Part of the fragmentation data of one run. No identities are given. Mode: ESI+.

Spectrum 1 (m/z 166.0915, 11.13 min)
moderate (8-33%):
124.081, 125.081, 148.091
intense (33-100%):
120.081

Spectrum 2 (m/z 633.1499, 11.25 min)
faint (0-8%):
225.046, 227.048, 266.999, 287.004, 299.056, 301.060, 356.069, 371.104, 372.098, 373.101, 374.104, 448.117, 631.469
intense (33-100%):
633.148

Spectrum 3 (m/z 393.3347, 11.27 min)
moderate (8-33%):
89.054, 149.024, 153.057, 160.120, 168.067, 179.035, 181.988, 271.183, 279.154, 281.119, 283.152, 331.254, 391.187
intense (33-100%):
393.336

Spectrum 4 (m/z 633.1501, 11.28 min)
faint (0-8%):
223.063, 224.065, 225.048, 287.007, 299.062, 301.055, 355.077, 357.068, 371.105, 372.107, 373.102, 374.099, 447.120
intense (33-100%):
633.151

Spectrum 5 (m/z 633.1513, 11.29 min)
faint (0-8%):
223.061, 224.067, 225.059, 281.048, 287.013, 355.068, 356.073, 357.066, 371.099, 372.103, 373.099, 374.101, 447.124
intense (33-100%):
633.150

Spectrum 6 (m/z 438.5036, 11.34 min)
faint (0-8%):
121.086, 136.042, 144.059, 145.075, 225.119, 314.946, 329.246, 436.353, 436.858
intense (33-100%):
438.505

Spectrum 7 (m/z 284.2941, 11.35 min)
faint (0-8%):
209.101
moderate (8-33%):
125.131, 140.990, 153.128, 170.035, 282.259
intense (33-100%):
284.291

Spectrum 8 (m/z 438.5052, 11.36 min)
faint (0-8%):
97.099, 123.044, 132.984, 208.104, 242.285, 277.857, 294.819, 341.246, 371.065, 434.452, 435.328, 436.309, 436.902
intense (33-100%):
438.505

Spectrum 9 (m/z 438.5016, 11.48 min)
faint (0-8%):
97.066, 102.017, 104.069, 147.112, 174.977, 175.035, 298.983, 351.154, 354.072, 355.103, 399.430, 400.127, 436.028
intense (33-100%):
438.506

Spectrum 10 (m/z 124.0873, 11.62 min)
faint (0-8%):
123.054, 123.092
moderate (8-33%):
124.040
intense (33-100%):
124.087

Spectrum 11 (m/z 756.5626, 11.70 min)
faint (0-8%):
146.982, 215.148, 244.161, 365.945, 389.244, 479.962, 496.325, 496.810, 502.355, 557.743, 603.408, 732.902
moderate (8-33%):
184.076
intense (33-100%):
756.562

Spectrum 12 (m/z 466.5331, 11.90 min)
faint (0-8%):
86.097, 160.044, 184.075, 283.166, 337.312, 377.814, 401.318, 404.165, 417.694, 418.377, 463.383, 464.513
moderate (8-33%):
464.381
intense (33-100%):
466.535

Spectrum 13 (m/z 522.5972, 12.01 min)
faint (0-8%):
143.073, 184.891, 270.320, 305.872, 310.247, 329.244, 334.936, 354.108, 386.216, 386.866, 492.741
moderate (8-33%):
484.352, 519.414
intense (33-100%):
522.596

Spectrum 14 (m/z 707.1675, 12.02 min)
faint (0-8%):
184.071, 223.065, 297.085, 300.065, 356.075, 357.068, 371.101, 372.098, 373.089, 703.547, 704.524, 704.568, 705.505
intense (33-100%):
707.170

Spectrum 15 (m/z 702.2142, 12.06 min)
moderate (8-33%):
167.055, 297.090, 356.071, 446.125
intense (33-100%):
223.064, 225.041, 285.013, 299.061, 355.069, 359.029, 360.027, 371.103, 372.099, 445.119

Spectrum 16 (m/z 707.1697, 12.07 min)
faint (0-8%):
184.073, 225.043, 299.079, 355.066, 357.067, 359.029, 361.026, 371.098, 372.106, 373.099, 445.117, 446.133, 447.110
intense (33-100%):
707.169

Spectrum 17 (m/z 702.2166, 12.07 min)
moderate (8-33%):
225.040, 301.058, 356.070, 429.092, 430.084, 445.116, 702.207
intense (33-100%):
184.074, 223.065, 285.008, 299.065, 355.071, 371.103, 372.098

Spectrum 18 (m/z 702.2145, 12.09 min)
moderate (8-33%):
281.054, 285.013, 297.082, 356.078, 372.096, 429.086, 446.132
intense (33-100%):
184.072, 223.064, 299.065, 355.073, 359.030, 371.101, 445.121

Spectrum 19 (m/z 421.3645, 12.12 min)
faint (0-8%):
135.117, 149.026, 169.135, 361.165, 382.973, 402.833, 419.264, 419.315
moderate (8-33%):
137.133, 216.922, 284.816, 354.071, 384.881
intense (33-100%):
421.370

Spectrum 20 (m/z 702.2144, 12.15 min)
moderate (8-33%):
281.049, 297.087, 356.072, 372.106
intense (33-100%):
184.074, 223.063, 225.041, 299.065, 355.066, 359.027, 371.099, 429.090, 445.121, 446.117

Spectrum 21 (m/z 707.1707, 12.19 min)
moderate (8-33%):
183.995, 285.005, 299.059, 357.077, 381.304, 445.130, 571.469, 703.581, 704.561, 705.485, 705.526, 705.605
intense (33-100%):
184.073, 707.174

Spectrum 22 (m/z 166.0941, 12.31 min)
moderate (8-33%):
84.042, 85.027, 96.922, 105.068, 118.061, 125.082, 138.078, 148.081
intense (33-100%):
120.083, 124.091, 151.007

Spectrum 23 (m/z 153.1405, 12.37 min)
faint (0-8%):
110.071, 136.045
moderate (8-33%):
125.085
intense (33-100%):
153.138

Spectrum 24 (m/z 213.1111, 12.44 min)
faint (0-8%):
197.104
moderate (8-33%):
90.977, 170.190
intense (33-100%):
213.114

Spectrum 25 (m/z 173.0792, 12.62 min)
faint (0-8%):
129.046, 132.104
moderate (8-33%):
128.046, 130.061
intense (33-100%):
173.080

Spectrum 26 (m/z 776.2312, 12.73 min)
moderate (8-33%):
223.062, 300.066, 446.117, 503.103, 504.105, 776.225
intense (33-100%):
285.013, 297.082, 299.063, 355.071, 356.071, 359.028, 371.097, 445.119

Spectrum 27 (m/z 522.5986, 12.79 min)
faint (0-8%):
123.109, 190.901, 247.247, 250.254, 285.305, 295.171, 307.191, 402.986, 486.474, 519.327, 519.406, 520.292, 520.441
intense (33-100%):
522.594

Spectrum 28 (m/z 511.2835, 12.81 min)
faint (0-8%):
256.128, 444.390, 467.325
moderate (8-33%):
129.928, 144.937, 173.090, 243.292, 271.212, 324.129, 450.151, 508.604, 509.405, 509.558
intense (33-100%):
142.938

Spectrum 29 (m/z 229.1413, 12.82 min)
faint (0-8%):
188.906
moderate (8-33%):
149.069, 162.994
intense (33-100%):
229.141

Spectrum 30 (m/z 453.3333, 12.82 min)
faint (0-8%):
104.989, 107.084, 286.084, 292.858, 329.250, 338.105, 351.149, 428.662, 451.282
moderate (8-33%):
112.006, 205.046, 451.393
intense (33-100%):
187.037, 453.332

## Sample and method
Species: Mus musculus
MS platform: maXis
Preparation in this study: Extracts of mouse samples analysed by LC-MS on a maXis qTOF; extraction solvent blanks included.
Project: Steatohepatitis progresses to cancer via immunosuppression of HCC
